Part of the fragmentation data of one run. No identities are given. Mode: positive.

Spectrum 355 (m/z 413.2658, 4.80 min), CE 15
136.0897 47
140.0522 33
182.0426 39
205.1556 100
206.0027 62
234.0957 39
273.9996 35
287.9932 32
317.0730 39
329.0263 52
333.1255 69
374.1461 35
395.1325 41
399.2212 40

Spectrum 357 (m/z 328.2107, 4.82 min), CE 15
135.0502 17
138.0626 15
167.8671 15
181.0552 16
209.8712 100
209.8771 36
227.8838 30
228.7777 16
244.0743 17
254.1924 18
262.9457 27
280.9140 15
285.1092 20
328.2067 45

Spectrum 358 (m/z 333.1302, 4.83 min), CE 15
115.0545 78
115.0649 50
129.0693 52
131.0865 63
153.8924 52
158.8886 100
186.9234 52
212.8630 57
240.1373 72
249.8291 52
252.8935 52
270.8647 89
293.8493 70
296.0895 67

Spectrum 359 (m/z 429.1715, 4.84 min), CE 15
124.9748 25
217.0271 22
219.0273 23
246.9103 23
253.1380 100
253.1454 39
253.7201 27
255.0529 28
258.0879 22
319.1010 36
331.0069 24
341.1352 26
385.9492 22
403.4893 24

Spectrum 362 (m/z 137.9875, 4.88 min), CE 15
103.5816 87
118.6233 39
125.3106 58
125.3652 76
126.3407 39
127.5222 42
130.6988 52
135.1479 100
135.1528 26

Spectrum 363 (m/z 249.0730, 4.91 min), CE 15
123.9563 8
131.9054 9
132.9043 76
147.9092 13
149.9073 100
150.9141 16
150.9189 8
151.9234 10
167.9166 39
175.0369 16
178.0629 13
188.0404 11
189.8713 10
190.9330 17

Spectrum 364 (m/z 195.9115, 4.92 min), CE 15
105.0702 30
112.9695 40
117.9372 44
131.0847 32
140.9547 34
156.0557 100
169.1031 48
178.0733 28

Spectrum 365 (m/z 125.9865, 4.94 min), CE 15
119.7731 100

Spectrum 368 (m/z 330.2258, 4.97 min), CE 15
117.0098 22
141.0718 19
141.1268 25
144.0981 24
144.1038 50
152.0085 23
164.1098 26
190.0598 24
211.8700 42
217.8373 28
232.8282 28
247.1034 27
279.9363 28
330.2244 100

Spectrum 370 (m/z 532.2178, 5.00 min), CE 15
147.0572 87
177.0002 57
217.1561 61
218.1699 100
242.0514 80
261.1095 59
323.1295 96
341.0305 98
358.1881 67
358.2626 59
371.8160 57
410.1447 56
458.2297 63
480.9471 67

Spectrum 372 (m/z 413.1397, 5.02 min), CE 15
107.0886 58
138.0480 46
170.0617 42
178.0155 54
182.8751 59
193.1203 42
201.1404 43
237.1094 100
267.8492 49
308.3404 45
310.3559 66
349.0429 46
382.3210 56
413.1388 52

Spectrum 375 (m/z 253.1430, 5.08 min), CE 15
113.9933 90
114.9568 69
128.9850 96
148.9252 100
151.0742 58
153.0210 79
155.0630 48
157.0130 58
178.9114 94
179.0383 50
179.0533 85
185.8932 69
210.0905 46
235.0559 56

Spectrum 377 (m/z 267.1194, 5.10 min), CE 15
105.0325 34
116.9111 52
123.0748 32
132.9062 33
149.9060 38
150.1042 36
156.8927 50
187.0093 48
191.2456 47
221.0670 43
225.0680 35
247.9036 47
253.1934 45
267.1210 100

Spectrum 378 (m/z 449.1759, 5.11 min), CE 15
134.0685 4
200.1095 5
229.1359 4
254.0169 5
266.7334 5
276.1565 8
276.1628 16
290.8041 5
348.2671 5
370.1660 5
421.1989 5
444.0834 6
445.4179 4
449.1754 100

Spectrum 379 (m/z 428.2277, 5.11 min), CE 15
180.1034 100
181.1031 39
206.8244 40
215.0691 43
253.1614 45
275.8663 68
286.7835 61
304.8014 40
306.2249 49
324.0446 48
334.8475 43
372.2503 40
374.1248 53
396.7474 40

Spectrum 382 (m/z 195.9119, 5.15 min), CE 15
102.0482 72
103.0446 86
107.0496 100
114.9386 49
114.9704 83
116.0589 44
127.0044 50
141.0526 64
142.9418 44
149.0482 81
152.0623 50
172.9974 44
178.1666 81
181.0252 94

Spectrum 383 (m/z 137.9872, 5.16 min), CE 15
116.5882 100
128.4517 99
134.3958 100

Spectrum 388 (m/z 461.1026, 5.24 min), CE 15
109.0274 10
169.1087 10
217.1066 13
221.0660 10
259.0887 10
266.0301 15
285.0724 100
289.1383 11
300.2947 16
326.8036 14
403.1702 10
425.3177 9
432.5015 9
455.8307 11

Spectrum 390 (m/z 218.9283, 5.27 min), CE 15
104.0544 51
105.0670 100
109.0123 49
115.0513 88
116.0543 61
118.9215 47
120.0842 83
128.0609 51
136.9303 40
153.0229 39
155.9449 75
159.0041 71
170.1071 61
177.0906 59

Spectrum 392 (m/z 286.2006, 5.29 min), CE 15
128.0624 75
131.0020 64
145.1049 61
148.8329 100
149.9060 93
172.9790 61
181.0663 95
183.0733 75
189.0140 90
196.1259 77
206.1085 54
242.2682 59
245.1726 56
267.7906 54

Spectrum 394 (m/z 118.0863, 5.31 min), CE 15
109.1921 100

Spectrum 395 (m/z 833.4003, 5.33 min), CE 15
440.2150 48
466.5354 70
467.5260 100
497.2936 89
503.1378 48
540.8428 89
638.5687 48
666.1409 57
677.0789 89
684.9999 66
733.6427 93
736.6816 82
812.7533 52
831.1046 48

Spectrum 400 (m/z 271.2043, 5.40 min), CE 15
105.0729 50
115.0559 45
132.9033 63
142.9174 92
161.0297 45
162.9865 48
171.0955 57
174.0930 50
175.0756 40
180.0794 100
204.9015 65
224.8324 45
231.0332 38
256.1087 47

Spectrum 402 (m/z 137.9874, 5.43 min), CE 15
108.9703 73
112.1136 65
122.1149 100
128.0510 77

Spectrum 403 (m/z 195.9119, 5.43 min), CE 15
107.0344 100
113.9629 46
114.9691 70
117.9366 35
124.0880 56
127.0537 42
138.0654 75
140.8969 53
143.0838 44
149.1791 44
156.0327 35
179.0036 54
183.0479 53
190.9422 51

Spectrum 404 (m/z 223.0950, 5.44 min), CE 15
104.9565 44
110.9761 46
112.9566 35
132.9035 37
134.8932 33
138.9860 40
147.1176 36
149.9060 100
150.9161 48
161.0809 40
170.9159 37
174.1826 50
176.1052 33
198.0913 31

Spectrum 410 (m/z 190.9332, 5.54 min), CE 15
103.0530 37
107.0473 57
110.0725 46
117.0804 61
129.0694 35
134.8916 36
142.0639 50
153.0234 85
158.0664 100
158.9574 72
161.0641 56
162.0669 48
175.0749 51
178.0105 65

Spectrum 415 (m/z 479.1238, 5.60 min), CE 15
145.1000 78
172.0057 100
193.0347 68
229.1577 47
243.0513 44
289.9067 46
303.1548 47
303.1700 64
305.1696 51
328.0476 42
400.4432 44
420.1059 46
446.1980 42
479.1243 88

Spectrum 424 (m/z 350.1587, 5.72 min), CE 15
125.0252 100
135.0261 21
147.1191 27
164.0151 27
173.9430 21
174.8926 20
189.0551 42
191.0765 20
207.0634 17
232.8790 23
233.0829 20
250.8818 34
288.0994 25
336.6774 19

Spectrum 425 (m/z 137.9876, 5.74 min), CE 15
109.1030 59
115.0535 100
119.6533 47

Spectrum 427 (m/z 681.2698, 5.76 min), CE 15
119.0099 7
185.0410 5
203.0517 5
361.0726 100
362.0753 15
363.0785 4
681.2696 51

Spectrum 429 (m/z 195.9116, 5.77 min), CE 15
115.9624 100
116.0543 29
117.9336 53
123.9810 39
124.0071 59
128.0620 69
133.0632 63
138.0580 41
152.0943 31
154.0654 88
168.0925 37
176.0592 61
177.0723 39
183.1942 32

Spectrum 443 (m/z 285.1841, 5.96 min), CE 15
105.0705 35
115.0546 40
128.0628 40
131.0856 38
143.0869 36
145.1002 73
153.0671 42
155.0841 39
157.1008 44
169.1022 50
183.1155 93
197.1313 47
239.1808 100
285.1818 63

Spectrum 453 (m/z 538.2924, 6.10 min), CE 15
190.8846 8
234.0265 13
239.1485 9
260.1617 11
298.0266 9
323.1278 9
364.1705 18
365.2366 10
394.0155 15
468.5254 9
473.0046 9
509.4429 12
517.9437 13
538.2921 100

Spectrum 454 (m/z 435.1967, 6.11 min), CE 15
145.1006 64
169.1029 54
173.0598 84
181.0867 60
186.8600 51
218.8642 48
226.0880 58
251.0419 71
258.1141 41
259.1276 100
261.1483 69
286.1050 46
291.1906 60
312.1396 44

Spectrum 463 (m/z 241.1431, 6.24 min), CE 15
116.0596 40
128.0633 38
143.0849 44
156.0940 100
158.9723 54
166.8560 44
167.0878 42
168.9314 53
173.1340 54
183.1206 44
197.1342 69
200.0632 37
213.0097 36
225.1031 43

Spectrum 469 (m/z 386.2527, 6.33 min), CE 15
107.0852 62
108.0846 97
138.0241 50
144.1023 100
161.1319 50
170.0566 54
185.0391 47
190.0905 92
207.1369 51
241.0892 66
241.1601 54
278.2083 54
300.0788 53
346.7972 96

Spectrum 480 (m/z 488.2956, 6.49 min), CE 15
141.0719 22
169.0658 42
170.0712 14
201.0904 19
229.0865 100
311.2162 16
312.1222 13
313.1826 15
313.2379 19
314.1695 11
314.1792 23
315.1882 23
316.0349 11
488.3026 22

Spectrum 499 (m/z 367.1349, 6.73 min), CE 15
110.9719 26
133.0621 44
139.9987 37
152.9091 26
169.9193 100
180.0893 26
191.0351 26
197.0656 25
217.9921 26
231.1703 35
278.9761 23
284.9563 25
316.7199 35
329.0851 26

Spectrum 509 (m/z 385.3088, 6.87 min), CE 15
107.0498 55
143.9742 100
144.0689 84
145.1016 69
157.1055 59
193.9439 55
201.1686 69
205.1578 71
230.1953 86
267.2182 60
293.2241 57
330.1765 60
340.1682 76
385.3058 55

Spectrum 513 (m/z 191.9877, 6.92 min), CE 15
106.0669 100
107.0469 54
107.0510 70
110.9737 65
119.0853 41
147.0915 48
147.1232 61
148.0905 52
153.0211 41
155.0253 50
160.0352 43
165.0675 72
169.1029 57
189.0669 63

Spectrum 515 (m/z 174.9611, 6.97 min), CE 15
122.0827 57
127.0541 32
129.0712 40
132.0561 32
136.0199 100
146.0809 60
146.0932 92
156.0581 55

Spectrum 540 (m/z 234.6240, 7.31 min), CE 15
106.0745 85
120.0820 79
131.0708 41
133.0626 77
135.0820 77
147.0946 44
154.9022 49
156.9004 38
158.1263 46
164.0820 62
178.0805 100
195.9102 41
207.0731 62
212.0885 64

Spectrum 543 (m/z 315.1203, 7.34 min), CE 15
115.0535 51
137.0937 74
137.0987 58
161.0612 72
171.1200 85
179.0709 46
212.8649 49
214.8696 72
218.0636 47
246.0759 91
256.2621 76
270.0669 53
273.1890 66
315.1184 100

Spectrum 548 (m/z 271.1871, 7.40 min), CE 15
115.0523 21
121.0274 43
128.0623 44
143.0842 22
157.0869 24
196.1288 42
198.1389 24
216.0494 26
229.1411 31
244.2153 23
258.1065 45
258.1194 20
260.7528 26
271.1864 100

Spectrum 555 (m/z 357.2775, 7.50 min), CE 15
111.0828 37
136.1026 66
144.1351 41
173.0946 68
173.1140 51
180.9059 61
195.0786 90
199.1134 63
203.0829 80
258.1021 39
283.7921 46
299.0150 63
317.1105 100
357.2749 56

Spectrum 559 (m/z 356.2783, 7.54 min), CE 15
110.0960 52
118.0419 48
135.1163 49
144.0987 43
145.0940 52
155.9326 46
197.0428 49
218.8482 66
239.1047 64
283.2434 66
297.2076 44
310.3039 62
316.3691 46
356.2755 100

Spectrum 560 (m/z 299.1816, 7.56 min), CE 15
113.8738 49
116.0637 100
141.0741 57
143.0826 41
149.9086 41
170.8637 54
174.0284 41
174.0670 43
176.8573 41
186.9160 54
221.8973 87
227.1381 41
255.0609 43
281.1507 65

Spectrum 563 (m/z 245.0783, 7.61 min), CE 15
113.9108 35
116.9746 61
118.9721 69
121.1330 31
137.0466 29
139.1125 41
140.0502 73
145.1045 31
160.9870 100
164.0651 35
165.9238 29
207.1014 37
214.0568 31
239.9055 37

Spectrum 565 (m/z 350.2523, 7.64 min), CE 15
115.0933 46
135.0796 40
161.0610 50
171.1156 49
171.1267 43
175.1133 40
179.0678 100
185.0510 50
205.0900 60
218.1494 43
219.8149 100
292.0955 67
317.1788 56
317.1938 51

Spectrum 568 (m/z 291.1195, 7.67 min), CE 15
112.0677 51
112.9223 72
114.9683 65
133.9449 40
143.0147 100
172.1123 58
175.0949 51
207.9983 79
226.9736 35
227.0951 53
233.1905 81
260.3036 35
274.1805 37
277.2322 98

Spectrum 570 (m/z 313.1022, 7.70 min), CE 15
100.1124 25
104.0098 100
107.0875 38
131.0494 41
133.1029 24
136.9888 22
156.0409 32
168.0417 28
199.1248 34
211.9221 34
231.0154 32
251.9078 50
255.8808 36
294.2384 39

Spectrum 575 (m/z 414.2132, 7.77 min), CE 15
126.9754 69
142.0170 86
201.9523 52
263.9601 62
268.0557 79
274.2492 100
323.7928 79
355.3405 72
369.2920 59
369.9474 93
403.6687 93
403.8443 97
410.3073 93

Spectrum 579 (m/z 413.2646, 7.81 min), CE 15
121.8419 100
124.9907 18
131.1385 27
134.8851 18
147.1190 23
167.0828 23
212.8878 18
234.9600 31
251.9205 15
327.7477 27
371.1556 21
374.1484 31
374.3245 25
413.2665 30

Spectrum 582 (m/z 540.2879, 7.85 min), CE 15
315.1418 12
319.9047 12
359.9340 17
380.8773 10
398.9663 11
402.6830 11
410.6656 11
512.0653 11
512.5547 11
513.8735 18
517.8731 10
525.1617 13
540.2817 82
540.2929 100

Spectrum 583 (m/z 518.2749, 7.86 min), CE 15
113.0299 6
144.0847 50
184.8910 10
240.2178 6
271.1346 7
307.2079 7
335.1793 11
343.2215 6
345.2404 6
362.8273 6
382.4055 9
409.1053 8
440.1614 6
518.2759 100

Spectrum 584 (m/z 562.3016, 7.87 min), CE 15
138.1267 15
152.9044 13
176.0275 14
235.0129 11
344.7078 15
361.3662 20
368.9560 20
371.1542 16
464.7090 13
479.2905 11
488.9987 12
523.7809 19
531.8055 14
562.2990 100

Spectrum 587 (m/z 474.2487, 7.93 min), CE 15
132.8416 9
141.1414 9
273.2512 8
282.7397 14
284.1689 9
303.7547 9
348.7976 10
378.4533 8
389.6791 11
420.1280 12
443.3911 19
455.0657 9
474.2428 40
474.2504 100

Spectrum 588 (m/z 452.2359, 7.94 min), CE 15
106.0708 8
136.0872 7
203.0006 8
254.8262 13
271.8585 10
319.3407 14
380.8316 6
388.9505 6
400.8127 7
413.2383 8
413.9839 8
428.9197 7
437.7255 7
452.2349 100

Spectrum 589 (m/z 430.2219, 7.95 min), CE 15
155.0859 48
157.1028 28
187.1462 29
201.0381 32
241.1629 22
247.0775 59
254.2474 33
270.1351 48
309.1748 24
327.7724 25
349.1655 40
351.7917 23
371.1658 34
430.2195 100

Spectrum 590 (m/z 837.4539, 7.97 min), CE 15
140.0672 45
162.0762 41
359.0141 64
507.5280 59
533.6544 53
623.2590 59
632.4400 39
683.8191 42
725.9729 45
727.1688 45
738.4986 86
753.5176 48
781.7770 100
837.4532 41

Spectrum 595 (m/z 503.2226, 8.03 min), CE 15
122.9751 61
124.0002 71
181.0051 55
184.8904 61
211.0267 58
249.1847 79
302.8488 82
303.2597 68
326.8064 61
342.9501 61
346.3826 68
391.2658 100
392.9561 66
398.9122 66

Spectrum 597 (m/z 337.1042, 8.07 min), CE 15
116.8367 74
136.9315 100
171.9355 48
178.8024 52
187.2219 52
222.9780 65
278.9685 82
285.7091 52
300.1614 66
312.8685 54
315.8366 62
316.7056 54
328.6771 48
337.1063 66

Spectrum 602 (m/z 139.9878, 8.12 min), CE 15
102.8748 52
107.8519 37
111.9407 87
111.9836 59
115.8919 39
123.0651 36
130.9334 100
133.0036 33
133.9251 83

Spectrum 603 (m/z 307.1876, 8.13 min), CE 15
125.8774 49
158.8898 41
168.0123 44
178.1855 56
183.1716 100
209.8768 67
239.2298 59
251.0756 49
261.9872 38
265.1080 51
291.1189 56

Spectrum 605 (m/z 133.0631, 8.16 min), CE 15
119.0375 100
128.9570 96

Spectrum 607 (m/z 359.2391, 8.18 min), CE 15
118.1435 1
154.0830 1
157.1001 1
161.9493 1
166.0831 1
169.1768 1
214.7847 1
234.7300 1
239.0850 1
265.7492 1
306.7241 1
342.7323 2
357.2442 1
359.2393 100

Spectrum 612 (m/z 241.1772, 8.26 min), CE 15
107.0173 64
133.1772 100
144.0325 64
148.0738 79
150.1655 76
165.0665 71
168.9715 71
184.0076 62
190.1695 90
207.0886 74
222.0853 100
235.2193 83
237.0373 81
241.1777 80

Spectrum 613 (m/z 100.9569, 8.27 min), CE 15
100.2471 100

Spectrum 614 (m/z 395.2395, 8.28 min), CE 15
163.0057 68
182.8938 100
188.1707 62
204.9782 79
207.0369 100
209.2231 83
231.8039 76
276.7811 79
299.9393 69
304.1848 79
311.1312 90
381.3362 97
393.0035 62
395.2382 72

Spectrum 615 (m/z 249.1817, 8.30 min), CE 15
137.0960 51
150.0536 81
196.0615 100
197.1684 81
227.7788 77

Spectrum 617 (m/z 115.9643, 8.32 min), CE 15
100.7241 52
102.0539 48
103.4859 52
103.5569 100
106.6187 48
107.5017 74
111.4742 45
112.6449 36

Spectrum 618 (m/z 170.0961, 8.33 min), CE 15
117.9052 100
146.9400 55
153.0655 40
170.0997 52

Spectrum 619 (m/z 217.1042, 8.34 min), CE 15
121.0888 44
128.0231 38
133.9312 46
135.9265 30
168.0781 38
201.1612 32
202.0815 62
217.1035 100

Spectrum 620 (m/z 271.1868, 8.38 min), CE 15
117.9360 58
118.9222 100
129.0722 42
133.0748 51
136.0750 44
167.0712 49
187.1270 33
221.8140 33
255.1349 31
256.2096 40
258.1484 33

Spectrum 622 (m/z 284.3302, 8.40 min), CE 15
131.0527 3
134.1317 2
136.0541 3
136.8633 2
147.9323 3
151.1018 2
177.9930 3
200.0184 5
210.7581 4
214.2475 3
221.0021 6
266.8300 2
270.7425 6
284.3312 100

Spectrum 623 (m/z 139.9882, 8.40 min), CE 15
100.9590 100

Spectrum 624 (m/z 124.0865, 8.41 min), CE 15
124.0880 100

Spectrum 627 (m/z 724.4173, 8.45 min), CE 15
123.0928 6
213.2623 7
215.2309 9
222.0338 7
372.4441 7
385.1752 8
392.9206 6
452.0016 6
452.3810 7
606.0024 6
610.1605 7
612.7643 6
647.0267 7
724.4167 100

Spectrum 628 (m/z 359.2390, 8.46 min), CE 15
131.0483 14
167.0859 8
170.0963 18
200.1534 19
205.1688 8
226.2180 16
227.1916 8
240.2686 7
265.2525 12
314.3627 9
326.7158 10
335.8238 16
359.2358 100
359.2425 66

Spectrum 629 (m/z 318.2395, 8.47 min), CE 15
112.9565 52
129.0022 69
129.8807 86
133.0526 90
157.0639 69
171.0810 62
205.0907 100
243.1738 69
301.1425 97

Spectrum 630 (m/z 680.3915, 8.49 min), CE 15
158.0182 12
183.0938 10
260.8658 11
261.7207 8
262.1169 17
316.8045 10
427.7147 8
443.7935 8
475.2746 11
547.1630 8
600.2613 10
651.6332 12
670.0516 17
680.3903 100

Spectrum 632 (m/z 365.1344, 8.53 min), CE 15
119.9636 41
170.8093 41
192.0186 40
206.8278 50
233.0133 40
249.1527 42
292.0947 62
308.9568 40
310.9768 62
323.8174 56
324.3227 61
350.6641 48
362.8518 54
365.1298 100

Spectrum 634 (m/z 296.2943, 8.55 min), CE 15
107.8955 42
115.9619 69
121.0655 58
123.8736 61
132.0612 86
134.0816 50
146.0980 100
160.8997 53
174.8625 78
184.8627 56
187.0883 50
213.1135 64
226.1560 56
237.8219 67

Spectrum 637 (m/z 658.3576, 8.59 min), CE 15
274.0604 2
298.8494 2
331.1678 4
415.1819 3
417.7127 2
419.7575 3
441.2380 4
463.2489 2
517.8311 2
570.1122 2
570.8397 2
575.9770 2
655.0440 2
658.3557 100

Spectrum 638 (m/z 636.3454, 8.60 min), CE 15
227.1312 1
375.1913 2
377.7773 1
408.4550 2
419.2251 1
433.0369 3
446.9084 1
463.7526 1
471.7413 1
482.5520 2
485.2599 2
493.8228 1
573.6295 2
636.3431 100

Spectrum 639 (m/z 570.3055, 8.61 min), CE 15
105.0723 2
156.0751 2
170.0841 2
283.2624 2
287.1428 2
301.1711 2
317.1485 2
345.1428 2
347.1655 2
435.8246 2
464.2443 3
473.7536 3
555.1255 2
570.3049 100

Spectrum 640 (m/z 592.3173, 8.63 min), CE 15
184.8869 2
243.1198 2
257.1337 1
367.0131 1
368.6785 2
376.7415 1
400.3721 2
404.2258 1
431.4335 1
442.8746 1
464.8628 1
500.9159 2
568.2888 2
592.3192 100

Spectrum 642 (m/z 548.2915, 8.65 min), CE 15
109.9534 2
174.9878 2
212.0882 2
243.1218 3
244.7318 2
265.8093 2
276.2638 3
278.2629 2
332.1776 3
362.4492 2
373.8455 2
391.1953 3
404.7620 2
548.2919 100

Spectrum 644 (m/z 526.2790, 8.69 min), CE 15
182.0690 47
250.1097 50
346.8507 38
365.1537 44
385.1706 38
385.1790 100
390.7752 38
412.8395 39
460.2388 42
464.2512 44
471.2041 50
484.7839 53
507.6198 64
526.2858 64

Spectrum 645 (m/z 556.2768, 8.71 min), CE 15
111.0795 18
177.1502 23
232.9800 27
269.2123 24
283.2634 100
286.8134 23
303.2179 21
303.8725 18
339.2944 26
421.2303 20
479.8103 18
487.1977 24
510.2526 24
515.1967 19

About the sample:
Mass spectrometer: Waters SYNAPT G2-S
